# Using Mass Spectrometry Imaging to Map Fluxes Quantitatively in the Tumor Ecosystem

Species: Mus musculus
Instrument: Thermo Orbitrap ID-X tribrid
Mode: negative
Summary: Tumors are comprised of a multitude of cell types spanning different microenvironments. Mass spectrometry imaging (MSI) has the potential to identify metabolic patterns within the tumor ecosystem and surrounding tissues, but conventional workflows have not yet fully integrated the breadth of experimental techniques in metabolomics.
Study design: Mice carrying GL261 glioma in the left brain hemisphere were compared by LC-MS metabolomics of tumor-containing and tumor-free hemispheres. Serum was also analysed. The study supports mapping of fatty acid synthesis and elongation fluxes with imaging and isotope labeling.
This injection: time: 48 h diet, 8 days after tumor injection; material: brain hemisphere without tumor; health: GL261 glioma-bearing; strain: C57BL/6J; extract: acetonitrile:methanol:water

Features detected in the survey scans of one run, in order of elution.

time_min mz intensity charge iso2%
6.95 90.971 1.8e3 - -
6.98 267.036 3.1e4 - -
6.98 568.100 1.6e4 1 16
6.98 562.080 1.1e4 - -
6.98 150.031 1.1e4 - -
6.98 154.996 1.1e4 - -
6.98 232.940 9.2e3 - -
6.98 148.024 8.8e3 - -
6.98 561.072 8.6e3 - -
6.98 566.093 8.3e3 - -
6.98 193.035 8.3e3 - -
6.98 567.096 7.3e3 - -
6.98 133.020 4.8e3 - -
6.98 147.021 4.8e3 - -
6.98 85.030 4.7e3 - -
6.98 174.088 4.5e3 - -
6.98 100.986 4.1e3 - -
6.98 265.043 3.3e3 - -
6.98 92.025 2.9e3 - -
6.98 78.966 2.8e3 - -
6.98 133.024 2.8e3 - -
6.98 610.084 2.7e3 - -
6.98 133.027 2.2e3 - -
6.98 281.037 2.1e3 - -
6.98 571.110 1.9e3 - -
6.98 133.003 1.9e3 - -
6.98 133.023 1.7e3 - -
7.01 135.018 3.6e4 1 -
7.01 116.929 2.5e4 - -
7.01 134.016 1.4e4 - -
7.01 243.048 1.8e3 - -
7.04 614.104 2.8e4 1 17
7.04 606.077 2.7e4 1 8
7.04 150.031 2.3e4 - -
7.04 149.028 1.7e4 - -
7.04 126.905 1.2e4 - -
7.04 613.100 1.2e4 - -
7.04 612.097 1.2e4 - -
7.04 611.094 8.3e3 1 -
7.04 620.124 6.3e3 - -
7.04 621.126 6.1e3 - -
7.04 622.131 4.9e3 - -
7.04 610.091 4.9e3 - -
7.04 617.114 4.6e3 1 -
7.04 619.121 4.5e3 - -
7.04 280.142 4.4e3 - -
7.04 278.135 4.0e3 - -
7.04 133.007 3.9e3 - -
7.04 609.081 3.7e3 - -
7.04 618.118 3.7e3 - -
7.04 161.009 2.9e3 - -
7.04 105.066 2.7e3 - -
7.04 306.547 2.7e3 - -
7.04 133.051 2.3e3 - -
7.04 146.018 2.1e3 - -
7.07 352.057 2.6e4 1 20
7.07 196.894 2.1e4 - -
7.07 351.054 6.4e3 - -
7.07 350.050 5.8e3 - -
7.07 611.085 3.6e3 - -
7.07 314.881 3.6e3 - -
7.07 355.066 3.3e3 1 -
7.07 617.105 2.0e3 - -
7.10 239.115 1.9e4 1 22
7.10 445.018 1.1e4 - -
7.10 243.028 6.9e3 - -
7.10 242.125 3.9e3 - -
7.10 173.016 3.3e3 - -
7.10 613.143 3.3e3 - -
7.10 180.952 2.1e3 - -
7.13 334.880 1.2e4 - -
7.13 414.847 6.6e3 - -
7.13 122.907 6.4e3 - -
7.13 243.129 6.2e3 - -
7.13 450.036 5.6e3 - -
7.13 488.877 4.4e3 - -
7.13 450.031 4.0e3 - -
7.13 194.900 2.7e3 - -
7.13 332.005 2.5e3 - -
7.13 105.019 2.1e3 - -
7.13 613.134 1.7e3 - -
7.16 98.974 1.4e4 - -
7.16 512.826 1.3e4 - -
7.16 219.978 9.0e3 - -
7.16 610.803 8.4e3 - -
7.16 140.009 8.0e3 - -
7.16 196.951 7.7e3 - -
7.16 237.985 4.4e3 - -
7.16 118.951 4.1e3 - -
7.16 142.018 4.0e3 - -
7.16 574.964 3.9e3 - -
7.16 412.881 3.7e3 - -
7.16 629.893 3.7e3 - -
7.16 140.917 3.0e3 - -
7.16 672.932 2.6e3 - -
7.16 96.946 1.9e3 - -
7.16 259.971 1.8e3 - -
7.19 390.901 2.1e4 - -
7.19 194.943 1.5e4 - -
7.19 156.946 1.0e4 - -
